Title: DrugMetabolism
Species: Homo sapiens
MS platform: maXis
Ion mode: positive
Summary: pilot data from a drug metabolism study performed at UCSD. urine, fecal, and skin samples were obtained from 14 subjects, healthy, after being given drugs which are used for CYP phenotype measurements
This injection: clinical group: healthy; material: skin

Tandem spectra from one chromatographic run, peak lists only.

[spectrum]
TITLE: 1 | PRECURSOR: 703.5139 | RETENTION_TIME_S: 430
Product m/z    INTENSITY
87.0391        29
99.0738        19
101.0906       9
108.0827       49
115.0723       33
117.0881       85
137.1043       41
157.1216       19
166.1265       42
175.1319       48
176.1363       16
191.1268       10
195.1478       10
222.1389       8
233.1747       59
234.1849       9
269.0142       8
283.2625       13
291.2123       19
365.0823       10
365.1370       100
366.1434       13
367.2750       8
409.2524       8
425.3081       8
483.3529       9
496.3257       12
701.5687       10

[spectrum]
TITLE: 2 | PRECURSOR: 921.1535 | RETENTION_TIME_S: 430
Product m/z    INTENSITY
87.0381        23
99.0762        23
101.0904       34
115.0725       27
117.0874       71
157.1191       40
175.1304       81
186.1214       53
215.1440       89
233.1733       52
244.1647       100
264.1840       28
273.1879       94
291.2194       25
302.2070       77
302.7094       23
331.2294       53
389.2678       28
418.2904       23
447.2938       46
505.3372       43
563.3784       61
621.4171       41
679.4503       30
737.5015       49
795.5368       31
853.5797       28
911.6185       29

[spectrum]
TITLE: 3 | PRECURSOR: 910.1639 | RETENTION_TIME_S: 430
Product m/z    INTENSITY
87.0402        19
99.0767        22
101.0913       22
108.0826       26
115.0707       35
117.0877       79
137.1035       30
157.1172       22
159.1376       27
166.1256       18
175.1329       83
176.1360       11
195.1490       22
204.1542       50
231.1612       15
233.1733       100
234.1789       16
262.1987       31
271.2035       17
273.2091       11
291.2164       46
320.2345       12
349.2640       19
367.2741       14
378.2804       15
425.3098       22
541.3913       12
657.4814       14

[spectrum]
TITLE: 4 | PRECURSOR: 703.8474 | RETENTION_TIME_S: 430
Product m/z    INTENSITY
99.0743        32
108.0824       23
115.0697       23
117.0874       68
118.0945       6
137.1024       13
157.1189       25
166.1248       15
175.1303       66
195.1473       7
196.1421       5
204.1550       11
224.1716       9
233.1736       42
262.7297       5
277.2596       6
283.2607       6
284.2821       5
291.2192       11
309.2364       7
309.2793       8
349.2589       10
365.1346       100
366.1308       10
425.3077       7
465.3466       5
581.4214       5
660.4117       6

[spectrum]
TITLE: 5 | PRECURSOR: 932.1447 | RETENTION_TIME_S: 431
Product m/z    INTENSITY
101.0908       1
117.0859       1
157.1208       1
175.1266       1
186.1240       1
206.1367       1
233.1725       1
273.1870       1
331.2296       1
389.2543       1
447.3060       1
505.3382       1
563.3726       1
621.4160       2
622.4210       1
679.4653       2
680.4612       1
737.5112       1
795.5383       2
796.5533       1
853.5917       2
911.6246       1
920.6504       1
921.1813       1
929.1638       12
929.6630       10
930.1667       7
932.1448       100

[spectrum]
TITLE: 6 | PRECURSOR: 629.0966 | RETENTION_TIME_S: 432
Product m/z    INTENSITY
87.0391        9
108.0923       7
115.0730       7
117.0860       21
157.1154       8
193.1652       6
194.1057       14
214.1250       7
232.1120       6
234.1807       6
287.1995       6
302.2065       8
307.1008       7
319.1842       6
326.2039       7
328.6783       8
329.6781       7
380.2433       8
433.3575       6
505.3332       8
539.2896       6
553.5362       6
621.4156       6
625.4849       8
625.5318       6
626.4930       9
627.5123       6
629.0937       100

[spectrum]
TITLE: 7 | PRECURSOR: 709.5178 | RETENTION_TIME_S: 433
Product m/z    INTENSITY
81.0259        5
99.0763        10
101.0908       7
108.0824       19
117.0875       12
137.1023       10
166.1207       16
175.1309       19
176.1358       6
186.1264       7
195.1527       8
195.8010       5
215.1472       6
233.1731       15
234.1765       5
234.8352       6
244.1641       6
273.1914       8
302.2065       6
365.1381       100
366.1395       18
398.7796       5
505.3281       10
563.3810       7
621.4188       7
706.1558       5
707.4966       5
707.5810       57

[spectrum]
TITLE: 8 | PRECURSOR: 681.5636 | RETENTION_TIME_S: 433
Product m/z    INTENSITY
233.1822       2
337.1057       43
338.1059       6
365.1367       100
366.1391       23
681.5633       44

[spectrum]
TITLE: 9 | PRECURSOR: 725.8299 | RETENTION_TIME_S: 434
Product m/z    INTENSITY
99.0774        9
101.0922       5
108.0809       7
115.0704       6
117.0879       10
157.1191       5
166.1214       5
175.1273       13
195.1444       6
204.1495       6
233.1689       5
244.1597       5
253.1608       5
309.2804       7
313.2045       5
495.2612       8
505.3367       5
525.8469       5
532.8169       5
551.3336       9
607.3893       18
621.4086       7
663.4550       22
664.4559       14
679.4656       8
723.8464       10
724.1786       10
725.8324       100

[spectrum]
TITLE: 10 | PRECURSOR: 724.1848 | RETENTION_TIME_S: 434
Product m/z    INTENSITY
101.0935       25
108.0811       19
117.0859       41
155.0786       18
175.1341       31
195.1464       19
213.1185       39
215.1416       38
233.1726       18
251.1532       20
273.1896       34
283.2652       66
305.8810       31
328.1773       23
337.1013       18
438.8148       20
467.3054       41
495.2646       34
496.2731       18
496.3242       20
551.3266       60
603.4033       20
607.3920       63
663.4501       100
664.4565       36
679.4574       29
721.4885       20
724.1896       25

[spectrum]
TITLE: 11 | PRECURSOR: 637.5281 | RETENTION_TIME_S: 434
Product m/z    INTENSITY
85.0961        6
87.0414        9
117.0874       8
149.0629       6
151.1107       5
183.0725       4
195.0666       4
209.0846       5
232.1191       6
247.0459       5
255.2284       12
267.0378       5
283.0862       4
295.8553       7
301.2164       4
309.2755       6
323.1523       7
325.1990       11
330.1336       4
331.7409       5
337.1006       11
392.2699       4
399.4153       6
407.3014       6
445.2870       9
562.9775       5
588.9777       5
637.5349       100

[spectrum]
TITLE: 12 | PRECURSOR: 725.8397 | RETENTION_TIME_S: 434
Product m/z    INTENSITY
99.0732        5
101.0962       7
108.0828       5
117.0855       12
137.1033       11
157.1219       4
175.1312       17
233.1772       13
247.8242       5
262.1978       9
291.1769       6
344.9034       5
363.9099       7
380.2513       6
383.2673       7
445.2708       6
447.2854       4
467.3111       9
495.2618       12
537.2625       5
541.4024       6
551.3386       5
607.3917       8
663.4580       13
664.4564       14
723.8626       7
724.1898       5
725.8308       100

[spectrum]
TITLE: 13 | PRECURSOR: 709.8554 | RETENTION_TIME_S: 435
Product m/z    INTENSITY
81.0275        7
87.0370        9
108.0813       20
117.0874       35
137.1050       28
157.1203       24
166.1252       9
175.1310       14
176.1241       7
195.1487       7
206.1406       10
215.1506       18
233.1756       8
234.8323       7
244.1674       8
273.1926       14
317.8907       7
331.2177       8
365.1359       100
366.1350       19
389.2557       10
427.3027       10
447.2887       10
505.3385       17
679.4513       8
706.1496       7
707.4880       7
707.5803       55

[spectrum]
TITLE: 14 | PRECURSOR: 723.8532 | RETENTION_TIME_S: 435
Product m/z    INTENSITY
87.0415        26
99.0759        32
108.0820       24
117.0883       68
135.0970       22
137.1032       28
157.1157       22
175.1337       22
186.1218       64
195.1529       22
231.1122       22
233.1707       23
283.2628       51
284.2649       31
305.8915       22
364.2504       29
495.2755       31
496.8318       38
507.3411       21
531.8333       21
551.3254       42
552.3328       23
569.3772       21
607.3875       51
608.3968       40
663.4545       100
664.4671       54
723.8472       58

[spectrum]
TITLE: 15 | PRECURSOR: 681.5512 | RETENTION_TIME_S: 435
Product m/z    INTENSITY
337.1035       48
338.1057       9
365.1362       100
366.1409       26
367.1328       2
679.5370       2

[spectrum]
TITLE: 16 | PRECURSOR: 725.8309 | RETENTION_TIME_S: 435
Product m/z    INTENSITY
99.0773        6
101.0583       4
101.0886       5
108.0808       7
115.0704       7
117.0911       8
157.1085       6
175.1303       18
233.1356       4
233.1771       12
247.8338       5
287.1930       4
291.2113       6
305.8730       5
389.2479       7
447.3031       4
448.2956       4
495.8210       4
525.8510       4
541.4130       4
607.3927       7
608.3973       5
663.4467       13
664.4796       5
679.4577       5
723.8458       8
724.1759       8
725.8297       100

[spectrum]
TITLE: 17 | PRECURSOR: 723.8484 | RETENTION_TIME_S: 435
Product m/z    INTENSITY
99.0751        22
108.0824       26
115.0712       19
117.0857       42
137.1041       22
157.1183       19
166.1244       19
175.1311       70
195.1432       23
203.0856       20
204.1513       19
233.1721       29
283.2622       21
299.1603       19
305.8697       20
349.2591       25
367.2665       21
389.2536       22
409.2621       24
416.2453       20
438.7870       20
495.2703       40
551.3295       35
583.3816       33
607.3899       38
663.4560       100
664.4565       30
723.8499       21

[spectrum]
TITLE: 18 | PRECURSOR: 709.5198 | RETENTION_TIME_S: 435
Product m/z    INTENSITY
81.0252        10
87.0394        10
99.0749        12
108.0830       16
115.0695       9
117.0866       32
137.1013       16
157.0992       8
157.1206       11
166.1210       10
175.1306       14
185.1130       7
186.1237       12
195.1476       13
215.1478       22
233.1749       12
244.1680       10
253.8441       8
273.1862       8
291.2170       7
365.1366       100
366.1387       18
389.2457       12
447.2921       10
505.3373       12
563.3779       8
621.4291       11
707.5787       54

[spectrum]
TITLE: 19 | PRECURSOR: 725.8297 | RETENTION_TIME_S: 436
Product m/z    INTENSITY
99.0796        5
108.0814       6
115.0709       4
117.0866       14
137.1064       5
157.1202       6
159.1332       4
166.1207       4
175.1294       15
195.1436       7
233.1783       7
248.1665       3
291.2201       5
305.8755       4
309.2827       7
325.2185       5
331.2224       4
349.2550       4
447.2917       6
467.3127       4
505.3369       4
563.3748       3
607.3986       4
663.4552       8
664.4583       5
723.8448       9
724.1807       9
725.8302       100

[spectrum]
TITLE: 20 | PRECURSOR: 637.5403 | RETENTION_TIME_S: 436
Product m/z    INTENSITY
99.0762        5
117.0844       8
155.0780       4
161.1330       4
185.1129       4
195.8035       6
197.1127       5
255.1637       4
262.1437       6
286.1872       6
302.2124       5
310.3133       4
325.1988       12
337.1457       4
383.3226       4
386.9064       4
389.2365       4
465.0290       5
465.3028       6
493.3328       4
524.2977       4
561.3184       5
620.5804       5
633.7433       4
634.4056       12
634.7946       8
635.5491       6
637.5386       100

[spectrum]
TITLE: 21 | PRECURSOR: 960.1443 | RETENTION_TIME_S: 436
Product m/z    INTENSITY
164.0790       48
165.1215       60
347.2621       58
363.1223       48
398.2684       50
419.7903       63
456.3064       50
481.2436       46
493.4621       48
505.3347       60
519.4377       98
523.4829       60
557.4008       83
564.3789       63
579.4028       46
591.8610       69
621.4123       96
638.3428       50
803.5645       48
856.6626       48
887.8501       52
928.7950       48
933.1499       52
953.7811       71
957.1360       58
957.4863       58
957.6909       75
958.2000       100

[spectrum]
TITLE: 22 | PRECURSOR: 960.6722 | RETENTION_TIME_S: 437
Product m/z    INTENSITY
81.0720        8
99.0742        11
100.0830       8
101.0918       9
117.0928       18
161.0411       7
185.1130       8
186.1263       7
200.1180       8
215.1649       8
244.1657       8
262.2022       10
352.2537       8
534.8663       9
563.3677       12
655.3214       9
795.5256       9
853.5890       7
904.5681       10
932.1580       11
933.1436       8
957.0316       9
957.2101       13
958.1498       16
958.1899       24
958.6839       17
958.8876       11
960.6646       100

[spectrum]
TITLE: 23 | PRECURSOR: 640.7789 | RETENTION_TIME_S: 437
Product m/z    INTENSITY
81.0295        7
108.0868       6
211.1363       7
217.1036       10
233.1275       8
234.8380       6
247.1506       6
267.0376       8
267.1687       7
279.1543       7
281.2345       7
293.0460       6
309.2766       29
310.2865       9
325.1984       15
337.1119       9
341.2081       6
342.2289       6
368.2574       6
400.2703       6
408.2580       8
447.2868       6
475.2027       6
637.5372       100
638.4961       9
638.5418       45
638.6018       11
638.7787       6

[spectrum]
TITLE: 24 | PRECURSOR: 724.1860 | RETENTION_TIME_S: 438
Product m/z    INTENSITY
87.0417        34
99.0770        20
108.0813       26
115.0700       22
117.0851       59
157.1087       18
175.1308       100
193.1070       23
209.2048       16
215.1553       20
233.1723       29
291.2244       24
328.1788       17
438.2914       27
447.2949       32
495.2677       16
496.3294       25
496.8399       17
525.3460       16
551.3279       59
552.3300       20
607.3914       24
621.4202       23
663.4072       17
663.4513       44
679.4661       19
685.4088       17
722.6327       21

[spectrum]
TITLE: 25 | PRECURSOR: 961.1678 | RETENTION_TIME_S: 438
Product m/z    INTENSITY
97.0584        3
117.0805       4
159.1360       6
200.1124       3
215.1475       4
244.1688       3
273.1833       3
291.2123       4
329.1006       3
349.2603       3
398.2928       4
434.3266       3
512.7938       3
541.3076       4
621.4142       5
658.6732       4
668.0493       4
802.3824       4
957.1780       4
957.6974       6
958.1825       8
958.6696       8
959.1514       4
959.1918       5
959.2449       5
959.4680       3
959.6490       34
961.1627       100

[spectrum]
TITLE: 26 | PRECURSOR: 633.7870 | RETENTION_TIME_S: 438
Product m/z    INTENSITY
108.0808       53
115.0734       56
117.0869       50
137.1030       66
175.1341       60
195.1438       42
199.1261       40
214.1367       35
215.1416       100
233.1762       42
244.1651       41
253.8548       34
283.2581       63
291.2209       66
293.0627       31
295.1248       35
312.1609       43
320.2334       31
325.1981       44
337.1075       41
341.1837       53
349.2573       37
389.0495       33
392.2871       34
447.2969       55
487.3157       31
505.3347       64
563.3771       34

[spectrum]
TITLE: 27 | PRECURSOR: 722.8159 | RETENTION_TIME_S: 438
Product m/z    INTENSITY
87.0372        39
101.0927       29
115.0704       30
117.0880       83
175.1312       100
186.1250       33
204.1482       38
233.1734       60
255.2301       33
267.1740       31
273.1846       36
291.2167       36
323.2249       28
363.9161       26
371.7393       26
409.2715       32
438.2867       26
438.7901       52
467.3047       46
468.3191       27
496.3358       29
525.8511       30
551.3354       32
554.8726       55
607.4042       26
608.3887       31
663.4581       62
664.4489       30

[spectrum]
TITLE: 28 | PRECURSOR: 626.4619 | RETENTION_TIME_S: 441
Product m/z    INTENSITY
108.0818       6
115.0721       8
117.0861       8
137.1043       5
157.1202       3
164.9560       3
175.1316       7
195.1472       3
212.9155       3
233.1737       7
241.9485       3
245.9370       4
289.9426       8
290.9288       3
291.2154       3
291.9263       3
349.2547       3
351.9517       3
352.9563       3
456.9850       5
477.0010       3
477.9916       3
478.9984       3
541.0082       13
559.0282       4
622.0311       5
623.0323       100
624.0342       25

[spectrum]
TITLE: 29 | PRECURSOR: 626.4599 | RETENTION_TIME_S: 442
Product m/z    INTENSITY
87.0392        7
99.0769        5
101.0913       2
108.0810       7
117.0878       12
137.1044       4
175.1324       9
212.9226       2
228.9072       3
233.1794       3
245.9301       3
246.9169       4
247.9308       3
249.9784       3
269.9369       2
274.9309       3
291.2192       3
331.9510       2
332.9520       5
351.9653       2
367.2755       2
394.9608       3
396.9653       3
414.9952       2
541.0090       10
622.0342       5
623.0337       100
624.0347       30

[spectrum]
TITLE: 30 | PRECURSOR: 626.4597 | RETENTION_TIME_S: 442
Product m/z    INTENSITY
108.0835       11
115.0725       2
117.0878       12
137.1048       4
166.1230       2
175.1321       9
204.1491       2
233.1747       2
245.9353       6
246.9194       2
247.9357       2
274.9384       3
285.9563       2
289.9441       3
291.2084       3
311.9526       3
365.1340       2
413.9751       4
475.9875       3
476.9935       3
477.9977       3
479.0014       3
541.0053       5
542.0106       3
559.0145       5
560.0166       2
623.0318       100
624.0302       18

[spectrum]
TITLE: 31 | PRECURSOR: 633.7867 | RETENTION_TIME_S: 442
Product m/z    INTENSITY
81.0257        18
87.0389        25
99.0745        37
108.0821       100
115.0689       35
117.0878       75
137.1011       23
137.1417       19
157.1192       16
159.1348       19
175.1319       56
176.1331       19
186.1255       20
195.8036       42
233.1773       27
234.1830       20
235.1638       24
244.1619       37
325.1773       16
331.2301       22
360.7479       16
398.2811       19
429.2780       18
447.2967       25
456.8220       19
488.3293       16
505.3272       21
505.3512       16

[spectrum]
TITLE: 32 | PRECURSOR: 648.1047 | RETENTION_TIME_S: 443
Product m/z    INTENSITY
79.0464        2
87.0379        2
99.0636        2
101.0926       3
108.0860       5
115.0700       3
117.0872       3
117.1051       3
175.1306       6
191.1293       2
211.1519       2
215.1506       2
233.1666       3
247.8285       3
247.9257       2
252.0626       2
307.1077       2
311.1531       2
331.2309       4
337.1038       100
338.1082       17
339.1037       4
367.2664       2
389.2690       2
406.2719       2
603.4151       4
641.4300       3
648.1058       46

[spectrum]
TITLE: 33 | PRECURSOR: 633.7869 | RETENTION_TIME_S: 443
Product m/z    INTENSITY
81.0262        29
99.0737        44
108.0826       100
115.0728       25
117.0900       62
137.1034       52
166.1258       48
175.1309       69
186.1207       32
195.1460       47
195.8008       34
204.1559       32
206.1382       21
215.1499       32
217.1046       19
233.1719       66
244.1660       23
273.1865       30
302.2031       17
331.2231       29
390.2563       17
398.2707       18
426.3155       16
445.2762       18
447.2859       25
505.3377       21
563.3793       22
621.4122       16

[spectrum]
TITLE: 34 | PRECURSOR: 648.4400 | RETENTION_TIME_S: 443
Product m/z    INTENSITY
117.0870       7
137.1018       2
175.1273       3
233.1168       2
306.2050       2
337.1042       100
338.1077       13
339.1107       3
365.1412       2
562.7017       2
564.3810       2
648.4395       40

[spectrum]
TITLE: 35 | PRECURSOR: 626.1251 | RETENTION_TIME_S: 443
Product m/z    INTENSITY
99.0753        3
101.0924       4
108.0827       7
115.0738       3
117.0872       12
137.1046       6
166.1252       5
175.1320       11
195.1437       2
227.9242       2
233.1741       5
245.9331       3
247.9290       3
269.9339       2
274.9295       3
285.9506       3
289.9407       2
290.9350       3
331.9514       3
393.9721       3
475.9908       3
478.9998       3
541.0132       6
558.0142       3
559.0146       4
622.0272       16
623.0324       100
624.0369       15

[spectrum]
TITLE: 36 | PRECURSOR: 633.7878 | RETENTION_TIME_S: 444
Product m/z    INTENSITY
81.0266        22
87.0384        34
99.0755        32
101.0930       22
108.0822       100
115.0739       31
117.0866       64
137.1063       61
157.1061       18
166.1252       78
175.1309       51
177.1143       26
186.1216       40
195.1463       29
195.8015       37
196.1369       25
215.1476       54
224.1680       32
233.1730       39
244.1667       23
273.1855       29
291.2208       20
302.2093       25
447.2927       22
487.3284       22
505.3354       28
543.3801       20
563.3711       23

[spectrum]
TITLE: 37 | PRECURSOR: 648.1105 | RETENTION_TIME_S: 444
Product m/z    INTENSITY
115.0719       2
117.0870       3
137.1116       3
175.1339       4
204.1555       8
213.1190       3
215.1763       2
232.1096       4
233.1745       2
244.1601       2
249.0589       3
251.8143       3
318.1781       2
331.2028       2
337.1046       95
338.1049       19
339.0602       2
339.1074       3
365.1404       2
380.7591       3
428.2371       2
438.3009       2
444.7691       2
447.3096       2
496.3292       5
525.3501       3
612.9027       3
648.1061       100

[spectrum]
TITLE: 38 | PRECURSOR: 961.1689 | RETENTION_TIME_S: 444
Product m/z    INTENSITY
175.1278       1
197.0426       1
273.1890       1
331.7293       1
359.2432       1
389.2492       1
389.2730       1
390.2569       1
447.3151       1
487.3126       1
505.3442       1
563.3375       1
563.3907       1
621.4255       2
658.7637       1
677.4429       1
679.4506       1
737.4903       1
795.5416       1
797.5669       1
809.7571       1
866.6012       1
911.6403       1
932.4772       1
958.1867       4
958.6907       3
959.1901       2
961.1659       100

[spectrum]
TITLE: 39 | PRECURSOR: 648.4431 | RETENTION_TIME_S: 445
Product m/z    INTENSITY
108.0814       5
115.0710       3
117.0870       5
175.1294       2
204.1588       2
233.1764       2
247.8283       4
337.1055       100
338.1061       11
339.1125       2
648.4422       72

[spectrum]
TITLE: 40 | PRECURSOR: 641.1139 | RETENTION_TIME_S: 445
Product m/z    INTENSITY
117.0872       18
228.8104       14
244.1730       18
247.8268       27
273.1757       21
286.8564       26
302.2109       27
305.8766       20
325.1948       36
332.2195       12
337.1082       33
380.2630       20
386.7232       13
389.2472       17
390.2569       16
409.2702       27
438.2893       29
447.2992       28
467.3086       60
467.8174       20
495.3211       14
505.3291       13
524.3410       19
525.3525       20
553.3646       13
637.5399       85
638.5405       100
639.5487       14

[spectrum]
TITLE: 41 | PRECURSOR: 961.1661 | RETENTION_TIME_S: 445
Product m/z    INTENSITY
101.0810       1
322.2000       1
337.0879       1
342.1212       1
367.1573       1
389.2440       1
396.9814       1
423.2039       1
563.3716       2
621.4251       2
679.4657       2
719.4949       1
737.5021       1
778.0518       1
795.5400       1
803.5571       1
853.5991       1
905.1194       1
911.6203       1
957.6791       1
958.0135       1
958.1730       3
958.2839       1
958.6900       6
959.1859       3
959.5083       1
959.6573       4
961.1675       100

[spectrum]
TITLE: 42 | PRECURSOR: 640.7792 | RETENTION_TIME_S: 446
Product m/z    INTENSITY
81.0254        21
117.0882       38
157.0993       20
175.1339       26
215.1437       42
233.1792       24
247.8295       62
267.1763       58
273.1846       28
302.2089       27
309.2743       23
325.1972       37
337.1030       27
351.2282       24
389.2528       49
409.2687       50
409.7700       35
438.2863       34
438.7868       26
467.3115       75
467.8128       30
496.3272       47
496.8318       23
505.3408       23
563.3798       21
622.4271       22
637.5374       97
638.5442       100

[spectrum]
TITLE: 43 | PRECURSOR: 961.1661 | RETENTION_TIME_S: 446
Product m/z    INTENSITY
87.0407        1
157.1042       1
197.0676       1
215.1463       1
237.1193       1
264.1777       1
329.0291       1
329.1918       1
376.2753       1
462.3384       1
543.3593       1
563.3727       1
603.4094       1
619.3957       1
621.4114       1
652.1222       1
795.5385       1
853.5823       1
868.7703       1
922.2618       1
954.3596       1
957.4729       1
958.1805       3
958.6874       3
959.0126       1
959.1757       2
959.2290       1
961.1649       100

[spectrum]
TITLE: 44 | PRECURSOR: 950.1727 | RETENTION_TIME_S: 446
Product m/z    INTENSITY
87.0383        23
99.0751        45
117.0879       77
157.1192       26
175.1301       78
186.1238       26
215.1436       42
244.1640       47
273.1839       57
291.2170       22
302.2072       56
322.2286       24
331.2256       43
360.2527       28
389.2527       71
447.2889       32
447.3079       31
505.3396       100
563.3773       77
621.4171       70
677.4331       23
679.4609       82
680.4675       27
737.5022       55
795.5408       78
796.5422       35
853.5879       52
911.6146       26

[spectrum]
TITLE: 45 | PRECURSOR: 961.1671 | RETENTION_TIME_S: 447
Product m/z    INTENSITY
117.0871       1
185.1297       1
233.1809       1
264.0632       1
271.1564       1
297.2116       1
302.2053       1
322.7306       1
331.2283       1
337.1099       1
387.2415       1
401.0329       1
506.3398       1
561.3932       1
563.3843       1
621.4131       1
679.4931       1
680.4590       1
737.5049       1
796.5803       1
854.5898       1
856.6779       1
903.6192       1
957.1601       1
958.6923       3
959.1896       2
959.6095       1
961.1653       100

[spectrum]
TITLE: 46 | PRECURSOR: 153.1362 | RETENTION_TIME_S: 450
Product m/z    INTENSITY
95.0562        2
125.0700       2
125.1022       2
136.0821       3
153.1363       100

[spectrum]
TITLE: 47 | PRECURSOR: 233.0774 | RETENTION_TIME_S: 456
Product m/z    INTENSITY
105.0316       16
106.0306       6
121.0618       5
160.9704       6
167.9461       14
172.9764       8
176.9406       9
187.9676       6
189.0374       9
190.8686       7
192.9700       12
196.9967       16
197.0138       17
199.0147       7
203.8953       6
204.0821       5
208.9443       7
209.0683       17
210.8921       7
215.0297       9
219.8740       7
219.9046       7
225.0593       6
226.9564       8
233.0772       100

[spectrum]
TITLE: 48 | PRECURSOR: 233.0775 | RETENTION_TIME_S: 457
Product m/z    INTENSITY
81.0292        4
84.9499        3
105.0307       19
117.9247       3
120.0167       5
127.8861       4
130.9561       4
131.9745       4
144.9968       5
149.9330       4
154.9718       4
160.9262       4
164.9795       6
165.9933       4
167.9549       4
169.9471       4
178.9869       5
190.9817       4
191.0938       4
197.0210       4
199.9247       6
204.9466       4
209.0293       5
209.9521       4
210.9591       6
211.9470       4
227.9604       8
233.0766       100
